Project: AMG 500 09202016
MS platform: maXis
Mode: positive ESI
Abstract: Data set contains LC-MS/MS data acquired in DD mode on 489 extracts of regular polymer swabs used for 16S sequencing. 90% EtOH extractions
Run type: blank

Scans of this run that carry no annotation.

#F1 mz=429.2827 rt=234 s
83.047; 5 | 133.065; 14 | 134.068; 7 | 146.991; 5 | 151.075; 8 | 295.036; 5 | 331.220; 7 | 376.250; 6 | 387.249; 10 | 429.286; 100

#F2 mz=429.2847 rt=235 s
80.947; 7 | 124.119; 6 | 133.063; 12 | 135.079; 5 | 145.017; 5 | 228.993; 5 | 256.947; 6 | 292.020; 5 | 387.232; 11 | 429.284; 100

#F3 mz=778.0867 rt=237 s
207.081; 10 | 243.945; 16 | 265.874; 10 | 269.936; 11 | 561.964; 13 | 613.068; 12 | 693.993; 100 | 695.001; 19 | 735.952; 11 | 736.035; 28

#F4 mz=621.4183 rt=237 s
136.923; 6 | 215.147; 7 | 228.987; 5 | 239.149; 5 | 280.997; 5 | 421.040; 6 | 488.082; 6 | 579.217; 6 | 601.107; 5 | 621.423; 100

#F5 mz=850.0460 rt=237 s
175.989; 5 | 243.942; 7 | 245.939; 12 | 246.924; 5 | 299.926; 4 | 655.981; 7 | 675.979; 10 | 807.998; 100 | 809.001; 14 | 850.050; 21

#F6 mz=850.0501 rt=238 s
185.952; 5 | 245.935; 6 | 339.939; 4 | 543.967; 4 | 563.977; 3 | 675.973; 12 | 808.001; 100 | 809.002; 20 | 810.002; 6 | 850.046; 9

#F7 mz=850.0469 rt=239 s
243.942; 7 | 245.937; 11 | 246.924; 4 | 247.936; 5 | 543.964; 4 | 563.968; 5 | 675.979; 8 | 807.999; 100 | 809.005; 20 | 850.041; 8

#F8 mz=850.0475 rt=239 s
212.921; 4 | 245.939; 7 | 248.920; 4 | 543.964; 5 | 675.974; 7 | 693.999; 4 | 808.000; 100 | 809.002; 14 | 810.011; 6 | 850.047; 14

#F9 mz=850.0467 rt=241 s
243.944; 3 | 245.943; 7 | 247.934; 4 | 431.950; 3 | 543.971; 6 | 655.973; 4 | 675.978; 9 | 808.000; 100 | 809.008; 18 | 850.059; 13

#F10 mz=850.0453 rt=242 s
153.987; 3 | 245.937; 10 | 246.922; 6 | 655.969; 4 | 675.982; 6 | 808.002; 100 | 809.008; 15 | 850.055; 11

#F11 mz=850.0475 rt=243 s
175.987; 5 | 243.943; 5 | 245.937; 7 | 317.934; 5 | 563.966; 5 | 675.979; 14 | 808.000; 100 | 809.003; 20 | 810.011; 7 | 850.045; 19

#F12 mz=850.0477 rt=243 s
212.915; 4 | 227.925; 3 | 245.938; 12 | 246.927; 3 | 437.202; 5 | 563.968; 5 | 675.985; 5 | 808.000; 100 | 809.000; 15 | 850.043; 17

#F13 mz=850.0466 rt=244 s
212.920; 3 | 245.939; 11 | 246.919; 4 | 247.936; 3 | 319.931; 5 | 437.194; 17 | 438.195; 6 | 675.975; 9 | 808.002; 100 | 809.006; 17

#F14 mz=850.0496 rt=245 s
119.085; 5 | 135.080; 3 | 415.213; 6 | 437.194; 100 | 438.198; 27 | 439.201; 5 | 807.997; 27 | 809.004; 4 | 850.049; 5

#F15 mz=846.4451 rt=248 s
119.085; 21 | 135.080; 10 | 245.936; 9 | 415.211; 26 | 416.213; 7 | 437.195; 100 | 438.201; 8 | 675.980; 10 | 807.998; 45 | 808.992; 4

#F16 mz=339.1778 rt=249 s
114.089; 9 | 156.137; 10 | 185.047; 10 | 203.033; 11 | 227.052; 45 | 261.107; 9 | 305.023; 12 | 321.085; 11 | 337.240; 9 | 339.174; 100

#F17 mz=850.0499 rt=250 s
245.938; 4 | 246.924; 5 | 431.956; 4 | 437.190; 15 | 543.956; 9 | 675.986; 12 | 807.999; 100 | 809.008; 24 | 809.996; 6 | 850.050; 12

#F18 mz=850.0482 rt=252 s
245.937; 9 | 246.921; 4 | 431.944; 4 | 437.194; 12 | 438.190; 5 | 543.956; 4 | 675.984; 7 | 808.001; 100 | 809.002; 16 | 850.040; 11

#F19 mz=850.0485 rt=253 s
299.257; 3 | 299.930; 3 | 437.201; 7 | 675.980; 6 | 808.000; 100 | 809.007; 18 | 850.047; 13

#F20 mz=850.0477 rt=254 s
227.929; 5 | 245.939; 6 | 675.970; 6 | 807.998; 100 | 809.003; 15 | 810.004; 3 | 850.050; 16

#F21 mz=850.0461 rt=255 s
243.943; 5 | 245.933; 13 | 246.921; 5 | 247.932; 5 | 563.964; 7 | 655.974; 6 | 675.989; 6 | 808.001; 100 | 809.006; 14 | 850.049; 12

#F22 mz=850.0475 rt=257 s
245.936; 16 | 246.923; 6 | 319.929; 5 | 543.957; 5 | 563.959; 7 | 675.986; 11 | 693.999; 4 | 807.999; 100 | 809.007; 14 | 850.048; 14

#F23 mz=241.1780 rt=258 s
83.085; 7 | 103.983; 9 | 116.983; 4 | 177.128; 9 | 188.018; 7 | 190.159; 5 | 241.179; 100

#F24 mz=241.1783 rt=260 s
79.053; 23 | 81.068; 14 | 82.073; 15 | 85.102; 14 | 124.014; 15 | 126.995; 14 | 147.987; 14 | 187.149; 20 | 200.202; 14 | 241.178; 100

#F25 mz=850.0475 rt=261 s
245.937; 7 | 246.925; 6 | 437.194; 5 | 543.957; 4 | 563.959; 5 | 583.976; 9 | 675.977; 11 | 807.999; 100 | 809.004; 12 | 850.043; 12

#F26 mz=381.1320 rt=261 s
87.043; 42 | 157.104; 39 | 192.894; 53 | 292.082; 67 | 315.000; 84 | 315.196; 43 | 327.220; 47 | 331.216; 53 | 335.138; 46 | 379.247; 100

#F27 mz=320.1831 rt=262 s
92.030; 5 | 149.013; 5 | 153.026; 6 | 171.135; 7 | 187.008; 5 | 206.052; 5 | 229.994; 4 | 263.088; 4 | 273.007; 6 | 320.184; 100

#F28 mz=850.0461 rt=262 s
212.915; 5 | 245.935; 11 | 246.921; 5 | 248.918; 4 | 437.198; 7 | 655.971; 5 | 675.977; 10 | 808.000; 100 | 809.005; 15 | 850.050; 7

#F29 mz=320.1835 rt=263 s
87.044; 7 | 95.083; 5 | 146.994; 7 | 222.998; 5 | 240.043; 6 | 260.168; 7 | 320.185; 100

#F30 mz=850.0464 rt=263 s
245.939; 8 | 246.924; 5 | 248.919; 5 | 317.934; 5 | 451.954; 5 | 655.973; 5 | 675.988; 10 | 808.002; 100 | 809.007; 17 | 850.051; 12

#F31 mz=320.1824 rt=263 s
121.099; 8 | 123.117; 7 | 203.109; 8 | 204.022; 7 | 207.087; 8 | 251.988; 7 | 263.007; 8 | 264.970; 9 | 279.226; 10 | 320.182; 100

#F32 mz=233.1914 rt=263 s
99.987; 28 | 107.070; 15 | 188.970; 17 | 201.103; 23 | 206.925; 14 | 206.974; 14 | 217.161; 41 | 219.971; 17 | 229.999; 28 | 233.190; 100

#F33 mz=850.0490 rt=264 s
175.989; 7 | 183.954; 5 | 245.937; 8 | 319.935; 6 | 437.196; 4 | 451.956; 5 | 675.978; 17 | 808.000; 100 | 808.999; 18 | 850.048; 11

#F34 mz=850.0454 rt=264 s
245.938; 6 | 246.921; 4 | 248.917; 3 | 437.196; 6 | 523.952; 4 | 655.976; 4 | 675.986; 11 | 807.998; 100 | 809.001; 16 | 850.043; 15

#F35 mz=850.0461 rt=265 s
245.935; 4 | 246.921; 4 | 437.192; 7 | 655.975; 4 | 675.974; 7 | 676.999; 3 | 807.999; 100 | 809.000; 14 | 809.994; 5 | 850.049; 14

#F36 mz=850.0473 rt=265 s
182.971; 6 | 245.937; 11 | 246.922; 8 | 437.191; 9 | 543.959; 5 | 675.996; 5 | 807.998; 100 | 809.008; 28 | 810.003; 6 | 850.047; 12

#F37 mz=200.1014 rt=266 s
131.951; 13 | 141.093; 11 | 156.101; 13 | 157.070; 9 | 165.084; 64 | 172.093; 10 | 177.085; 42 | 184.005; 10 | 186.092; 100 | 187.113; 10

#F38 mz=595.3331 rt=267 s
281.139; 7 | 299.154; 8 | 309.138; 8 | 317.144; 7 | 335.155; 51 | 336.155; 7 | 353.163; 63 | 354.165; 17 | 540.269; 7 | 595.330; 100

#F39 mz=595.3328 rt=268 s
151.107; 6 | 273.120; 7 | 281.150; 15 | 317.136; 8 | 325.168; 10 | 335.152; 90 | 336.155; 15 | 353.165; 100 | 354.176; 23 | 595.331; 64

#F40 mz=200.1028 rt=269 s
156.079; 25 | 157.070; 22 | 165.087; 73 | 177.086; 58 | 186.092; 100 | 187.105; 8 | 189.050; 8 | 198.101; 34

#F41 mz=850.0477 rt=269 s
227.923; 7 | 245.939; 5 | 248.913; 5 | 319.930; 4 | 675.982; 12 | 676.988; 5 | 808.001; 100 | 809.002; 18 | 810.006; 4 | 850.050; 17

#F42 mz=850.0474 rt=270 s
227.923; 3 | 245.936; 7 | 319.933; 3 | 543.960; 4 | 675.975; 7 | 808.001; 100 | 809.009; 19 | 850.050; 14

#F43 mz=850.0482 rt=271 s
175.990; 6 | 245.940; 5 | 246.925; 4 | 247.933; 5 | 563.962; 5 | 675.986; 8 | 676.989; 4 | 808.001; 100 | 809.006; 11 | 850.050; 14

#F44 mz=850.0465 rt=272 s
212.915; 6 | 243.943; 4 | 245.938; 8 | 299.932; 5 | 411.944; 5 | 583.971; 5 | 675.973; 6 | 808.001; 100 | 808.996; 11 | 850.055; 11

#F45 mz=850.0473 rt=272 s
210.920; 4 | 212.913; 6 | 245.940; 10 | 451.949; 5 | 471.959; 4 | 543.957; 6 | 675.980; 11 | 808.000; 100 | 809.000; 13 | 850.048; 14

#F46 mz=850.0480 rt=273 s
245.936; 9 | 246.920; 7 | 248.928; 6 | 431.955; 6 | 543.963; 8 | 563.964; 5 | 675.976; 9 | 808.000; 100 | 808.998; 15 | 850.048; 18

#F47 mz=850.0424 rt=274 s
243.942; 3 | 451.953; 4 | 675.978; 12 | 808.003; 100 | 809.001; 15 | 810.005; 3 | 850.050; 14

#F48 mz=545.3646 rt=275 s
101.119; 5 | 199.168; 4 | 221.125; 4 | 299.927; 4 | 451.509; 6 | 503.321; 6 | 504.311; 5 | 507.512; 12 | 519.014; 5 | 545.368; 100

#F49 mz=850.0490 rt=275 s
185.946; 6 | 245.939; 12 | 246.915; 7 | 319.935; 5 | 543.963; 7 | 563.970; 6 | 675.976; 10 | 808.002; 100 | 809.008; 17 | 850.051; 12

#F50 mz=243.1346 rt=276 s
81.070; 10 | 116.997; 12 | 169.128; 13 | 177.054; 14 | 188.995; 13 | 192.004; 9 | 209.035; 12 | 225.131; 16 | 228.130; 10 | 243.136; 100

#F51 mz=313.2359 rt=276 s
123.115; 9 | 161.094; 8 | 197.011; 9 | 221.121; 12 | 234.032; 9 | 268.276; 14 | 277.223; 11 | 296.227; 9 | 311.236; 12 | 313.236; 100

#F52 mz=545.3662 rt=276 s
136.923; 4 | 184.168; 4 | 199.170; 15 | 247.932; 5 | 353.156; 4 | 458.962; 4 | 503.322; 8 | 507.498; 5 | 543.387; 4 | 545.366; 100

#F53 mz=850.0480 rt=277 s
245.940; 7 | 247.932; 4 | 471.959; 4 | 583.965; 5 | 675.979; 10 | 693.990; 4 | 807.997; 100 | 809.006; 21 | 810.022; 5 | 850.043; 11

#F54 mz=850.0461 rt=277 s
243.937; 6 | 245.938; 15 | 248.917; 10 | 299.923; 7 | 315.940; 6 | 320.921; 6 | 675.970; 16 | 808.000; 100 | 808.999; 18 | 850.051; 18

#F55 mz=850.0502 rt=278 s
244.926; 6 | 245.937; 16 | 246.924; 7 | 266.927; 5 | 431.952; 6 | 583.979; 7 | 675.982; 16 | 807.999; 100 | 809.003; 13 | 850.046; 9

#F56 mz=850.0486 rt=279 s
244.929; 4 | 245.939; 6 | 299.258; 6 | 319.935; 4 | 655.972; 5 | 675.986; 9 | 808.001; 100 | 809.003; 16 | 809.993; 6 | 850.040; 13

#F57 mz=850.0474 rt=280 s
175.989; 5 | 245.939; 5 | 248.916; 4 | 339.940; 6 | 655.973; 5 | 675.979; 15 | 693.989; 5 | 808.002; 100 | 809.005; 18 | 850.055; 11

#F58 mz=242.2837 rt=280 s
97.991; 7 | 111.082; 7 | 161.136; 12 | 174.994; 9 | 183.152; 8 | 200.977; 9 | 211.048; 13 | 213.867; 10 | 240.149; 8 | 242.286; 100

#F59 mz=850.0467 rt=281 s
92.030; 4 | 182.969; 4 | 230.930; 3 | 245.937; 13 | 246.918; 4 | 299.928; 3 | 319.943; 4 | 675.980; 10 | 807.998; 100 | 809.003; 14

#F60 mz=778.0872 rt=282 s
110.071; 13 | 212.065; 13 | 265.015; 19 | 311.198; 15 | 405.025; 13 | 429.954; 24 | 562.978; 16 | 693.996; 100 | 736.035; 48 | 743.042; 13

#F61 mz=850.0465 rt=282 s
245.938; 8 | 317.937; 5 | 431.950; 7 | 563.964; 5 | 655.969; 5 | 675.981; 17 | 693.989; 5 | 808.000; 100 | 809.002; 21 | 850.056; 7

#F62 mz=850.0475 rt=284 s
212.916; 5 | 245.938; 8 | 246.919; 8 | 248.919; 5 | 299.931; 5 | 451.955; 6 | 675.980; 17 | 808.002; 100 | 809.004; 18 | 850.049; 12

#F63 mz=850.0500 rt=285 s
185.950; 4 | 245.938; 8 | 299.929; 5 | 451.959; 4 | 563.964; 6 | 655.981; 5 | 675.983; 13 | 808.004; 100 | 809.006; 9 | 850.045; 13

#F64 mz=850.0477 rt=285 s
228.915; 7 | 243.942; 6 | 244.928; 6 | 245.939; 7 | 431.952; 6 | 543.973; 7 | 675.975; 12 | 808.001; 100 | 808.995; 16 | 850.045; 12

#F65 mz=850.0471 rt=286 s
175.990; 5 | 245.935; 9 | 246.925; 4 | 247.934; 4 | 543.959; 3 | 563.973; 7 | 675.981; 7 | 808.003; 100 | 809.000; 23 | 850.045; 13

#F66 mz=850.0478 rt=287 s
175.988; 7 | 183.954; 5 | 245.938; 12 | 246.923; 8 | 543.964; 4 | 563.969; 5 | 675.988; 15 | 807.999; 100 | 809.009; 22 | 850.036; 12

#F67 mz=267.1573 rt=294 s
115.956; 13 | 141.128; 18 | 179.141; 17 | 180.067; 13 | 191.175; 10 | 215.130; 13 | 217.002; 12 | 221.065; 13 | 232.784; 12 | 267.159; 100

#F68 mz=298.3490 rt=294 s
76.973; 6 | 113.091; 6 | 159.196; 11 | 161.003; 8 | 162.016; 6 | 186.220; 12 | 233.107; 6 | 257.247; 15 | 266.999; 8 | 298.348; 100

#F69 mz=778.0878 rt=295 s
84.084; 9 | 200.043; 7 | 215.976; 9 | 242.112; 8 | 243.937; 14 | 429.957; 10 | 561.971; 13 | 693.986; 100 | 694.157; 8 | 736.034; 35

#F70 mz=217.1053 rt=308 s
116.991; 15 | 130.067; 9 | 135.070; 11 | 175.975; 11 | 184.141; 10 | 190.013; 14 | 194.106; 15 | 202.118; 9 | 204.142; 15 | 217.106; 100

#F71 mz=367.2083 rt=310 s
124.119; 7 | 152.962; 7 | 165.129; 7 | 213.140; 10 | 221.879; 8 | 225.059; 10 | 229.039; 10 | 365.133; 7 | 365.234; 11 | 367.211; 100

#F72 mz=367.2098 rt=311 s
247.078; 11 | 255.085; 12 | 256.084; 8 | 302.225; 10 | 305.159; 8 | 327.194; 9 | 345.153; 10 | 365.138; 12 | 365.213; 9 | 367.207; 100

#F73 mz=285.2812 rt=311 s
82.072; 70 | 90.052; 62 | 115.077; 72 | 121.095; 100 | 125.094; 77 | 147.041; 70 | 155.053; 72 | 174.966; 77 | 190.958; 57 | 223.078; 72

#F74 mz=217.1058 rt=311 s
80.949; 13 | 129.013; 14 | 141.024; 10 | 157.007; 16 | 173.090; 11 | 187.158; 23 | 192.959; 13 | 195.043; 17 | 200.137; 13 | 217.106; 100

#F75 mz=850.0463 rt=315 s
245.939; 15 | 246.920; 6 | 359.948; 4 | 655.976; 5 | 675.989; 11 | 676.993; 4 | 808.001; 100 | 808.999; 21 | 810.006; 4 | 850.046; 14

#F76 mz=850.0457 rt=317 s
175.988; 5 | 245.939; 5 | 246.922; 4 | 359.945; 3 | 655.979; 4 | 675.977; 5 | 695.981; 3 | 808.000; 100 | 809.002; 20 | 850.048; 11

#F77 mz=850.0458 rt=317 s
212.913; 4 | 227.927; 4 | 236.959; 4 | 245.938; 7 | 246.923; 3 | 675.975; 8 | 807.998; 100 | 809.001; 12 | 850.049; 18

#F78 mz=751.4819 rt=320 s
133.084; 3 | 227.203; 5 | 354.158; 2 | 441.229; 2 | 552.300; 2 | 577.525; 3 | 649.820; 2 | 711.963; 2 | 749.351; 3 | 751.482; 100

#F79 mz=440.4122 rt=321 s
102.091; 6 | 185.074; 6 | 276.932; 6 | 283.267; 23 | 284.257; 6 | 300.292; 7 | 340.324; 21 | 395.920; 7 | 438.215; 7 | 440.413; 100

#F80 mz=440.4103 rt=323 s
227.201; 4 | 283.264; 14 | 300.287; 5 | 325.945; 2 | 340.323; 8 | 341.323; 3 | 353.159; 3 | 357.245; 3 | 384.350; 2 | 440.411; 100

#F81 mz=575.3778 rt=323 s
89.059; 12 | 149.014; 4 | 154.928; 4 | 164.103; 6 | 186.974; 4 | 228.066; 4 | 246.982; 4 | 309.180; 5 | 419.303; 4 | 575.375; 100

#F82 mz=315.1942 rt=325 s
125.033; 5 | 149.065; 4 | 210.021; 4 | 219.043; 3 | 223.072; 3 | 225.142; 6 | 292.072; 4 | 313.212; 11 | 313.276; 4 | 315.194; 100

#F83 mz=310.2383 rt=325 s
107.050; 52 | 149.063; 41 | 152.002; 17 | 157.100; 18 | 181.084; 100 | 182.087; 31 | 218.874; 19 | 249.114; 15 | 258.241; 24 | 266.177; 18

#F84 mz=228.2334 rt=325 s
95.088; 19 | 96.088; 8 | 102.090; 10 | 114.092; 11 | 138.055; 8 | 144.961; 10 | 191.909; 10 | 201.113; 11 | 205.009; 9 | 228.234; 100

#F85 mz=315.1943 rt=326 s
123.080; 6 | 187.031; 6 | 229.117; 9 | 250.865; 5 | 251.127; 5 | 270.040; 6 | 277.178; 6 | 280.237; 6 | 297.242; 10 | 315.193; 100

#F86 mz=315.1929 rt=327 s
83.051; 10 | 95.084; 10 | 141.128; 11 | 151.144; 10 | 178.991; 9 | 181.876; 10 | 201.116; 12 | 261.218; 14 | 296.296; 12 | 315.192; 100

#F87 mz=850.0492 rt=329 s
212.911; 3 | 243.939; 4 | 245.935; 7 | 299.255; 3 | 299.926; 4 | 523.470; 4 | 675.979; 7 | 808.002; 100 | 809.000; 21 | 850.051; 10

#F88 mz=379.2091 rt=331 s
185.083; 12 | 187.083; 6 | 188.109; 8 | 191.028; 7 | 248.982; 6 | 303.131; 7 | 343.222; 8 | 345.099; 7 | 351.731; 6 | 379.210; 100

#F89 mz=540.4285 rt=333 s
102.094; 14 | 123.117; 18 | 283.265; 48 | 284.266; 11 | 340.322; 58 | 341.324; 9 | 451.994; 9 | 498.495; 14 | 507.490; 16 | 540.426; 100

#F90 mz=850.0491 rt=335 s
245.937; 17 | 246.922; 4 | 247.935; 6 | 300.256; 4 | 543.958; 5 | 675.982; 14 | 808.002; 100 | 809.002; 15 | 810.004; 6 | 850.046; 23

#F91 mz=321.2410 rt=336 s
81.070; 11 | 126.025; 11 | 134.015; 11 | 159.119; 10 | 206.991; 11 | 229.022; 11 | 261.095; 8 | 313.130; 11 | 319.224; 24 | 321.242; 100

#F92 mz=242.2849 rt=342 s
200.209; 3 | 201.188; 3 | 203.210; 3 | 205.126; 4 | 217.047; 3 | 226.044; 4 | 226.177; 5 | 229.133; 3 | 237.099; 3 | 242.286; 100

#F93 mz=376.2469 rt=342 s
79.049; 6 | 100.073; 5 | 115.053; 4 | 123.084; 7 | 127.148; 5 | 155.113; 5 | 229.221; 5 | 315.200; 8 | 374.225; 6 | 376.246; 100

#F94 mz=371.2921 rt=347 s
136.112; 44 | 137.099; 13 | 155.106; 18 | 164.105; 22 | 182.120; 55 | 200.129; 100 | 201.129; 15 | 242.133; 11 | 243.140; 12 | 369.245; 12

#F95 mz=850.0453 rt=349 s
245.937; 8 | 299.926; 6 | 339.939; 5 | 524.478; 5 | 543.959; 5 | 655.979; 4 | 675.987; 11 | 807.999; 100 | 809.003; 16 | 850.038; 7

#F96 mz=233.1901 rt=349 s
99.987; 58 | 120.094; 42 | 167.947; 72 | 184.125; 74 | 191.147; 64 | 217.159; 100 | 218.159; 58 | 219.043; 66 | 228.868; 26

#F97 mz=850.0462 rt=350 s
212.913; 4 | 245.935; 7 | 543.960; 4 | 563.965; 4 | 655.973; 3 | 808.000; 100 | 809.004; 11 | 850.048; 13

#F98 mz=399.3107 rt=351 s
81.070; 16 | 100.071; 7 | 101.098; 10 | 137.092; 9 | 165.055; 10 | 209.922; 8 | 303.013; 10 | 311.207; 6 | 397.107; 7 | 399.307; 100

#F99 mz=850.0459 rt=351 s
243.940; 4 | 245.938; 7 | 264.932; 4 | 299.930; 4 | 319.932; 5 | 523.474; 5 | 523.950; 5 | 675.979; 12 | 807.998; 100 | 809.006; 19

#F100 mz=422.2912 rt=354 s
113.137; 14 | 147.117; 13 | 149.092; 12 | 153.060; 14 | 250.142; 55 | 251.153; 10 | 290.976; 13 | 295.210; 11 | 361.320; 11 | 422.292; 100

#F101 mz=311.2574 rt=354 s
149.025; 12 | 168.016; 14 | 185.974; 15 | 239.175; 11 | 247.084; 10 | 267.943; 10 | 274.020; 11 | 279.145; 9 | 309.126; 24 | 311.253; 100

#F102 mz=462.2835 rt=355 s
80.946; 13 | 127.098; 18 | 161.103; 12 | 194.194; 16 | 205.195; 14 | 209.005; 13 | 280.079; 12 | 381.043; 13 | 402.259; 14 | 462.283; 100

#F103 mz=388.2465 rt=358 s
83.023; 5 | 124.123; 7 | 125.058; 5 | 131.970; 7 | 133.060; 5 | 147.105; 5 | 276.107; 5 | 281.095; 5 | 341.712; 7 | 388.245; 100

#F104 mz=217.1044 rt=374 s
82.943; 11 | 92.899; 8 | 97.102; 5 | 134.935; 9 | 140.986; 11 | 186.041; 10 | 217.107; 100

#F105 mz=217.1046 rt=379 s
80.946; 12 | 102.970; 15 | 126.966; 11 | 133.956; 14 | 135.926; 17 | 153.933; 24 | 173.076; 16 | 206.153; 11 | 211.939; 21 | 217.107; 100

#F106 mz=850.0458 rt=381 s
245.936; 5 | 247.933; 4 | 250.911; 4 | 319.932; 5 | 543.951; 5 | 563.966; 4 | 675.983; 7 | 807.999; 100 | 808.998; 19 | 850.037; 21

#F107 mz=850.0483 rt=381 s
227.929; 6 | 245.939; 9 | 247.931; 4 | 299.252; 8 | 523.474; 5 | 543.960; 6 | 675.976; 8 | 808.001; 100 | 808.999; 18 | 850.053; 18

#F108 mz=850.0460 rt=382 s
243.943; 4 | 245.940; 5 | 299.930; 4 | 523.470; 3 | 675.978; 9 | 808.000; 100 | 809.005; 16 | 850.049; 18

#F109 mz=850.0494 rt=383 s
243.944; 6 | 245.939; 9 | 246.922; 7 | 299.928; 5 | 543.959; 5 | 675.978; 8 | 808.001; 100 | 809.002; 14 | 810.021; 5 | 850.044; 15

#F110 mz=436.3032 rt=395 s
89.059; 11 | 107.062; 5 | 151.096; 5 | 185.099; 8 | 229.289; 6 | 296.194; 5 | 318.750; 6 | 324.182; 6 | 376.256; 5 | 436.304; 100

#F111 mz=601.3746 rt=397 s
83.048; 15 | 149.058; 15 | 163.111; 100 | 267.125; 54 | 268.125; 28 | 305.047; 13 | 323.184; 59 | 415.172; 19 | 472.242; 13 | 527.290; 18

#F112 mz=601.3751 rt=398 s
147.080; 23 | 163.112; 38 | 231.092; 13 | 260.954; 14 | 267.123; 76 | 268.122; 13 | 278.143; 15 | 323.185; 100 | 400.239; 14 | 433.204; 16

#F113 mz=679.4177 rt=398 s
164.114; 3 | 184.074; 5 | 205.042; 3 | 243.950; 2 | 387.171; 3 | 401.239; 2 | 439.740; 2 | 597.938; 5 | 677.401; 6 | 679.418; 100

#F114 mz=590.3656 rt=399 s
117.090; 15 | 122.066; 7 | 135.098; 10 | 175.133; 29 | 205.085; 8 | 223.095; 13 | 357.240; 7 | 453.815; 8 | 588.367; 14 | 590.366; 100

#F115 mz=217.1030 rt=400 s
82.012; 9 | 133.924; 4 | 134.006; 14 | 155.069; 13 | 171.951; 9 | 172.082; 12 | 217.106; 100

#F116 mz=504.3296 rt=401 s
218.013; 6 | 226.254; 5 | 233.175; 5 | 250.153; 5 | 390.190; 8 | 501.298; 15 | 501.374; 5 | 501.809; 11 | 502.318; 61 | 504.329; 100

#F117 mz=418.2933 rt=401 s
135.077; 4 | 178.122; 5 | 187.094; 5 | 202.889; 4 | 257.139; 7 | 282.913; 4 | 413.834; 4 | 416.197; 4 | 416.278; 24 | 418.292; 100

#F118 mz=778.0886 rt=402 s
184.075; 19 | 224.031; 12 | 231.000; 10 | 307.156; 10 | 416.297; 10 | 603.538; 12 | 645.955; 11 | 693.996; 100 | 736.030; 36 | 775.537; 10
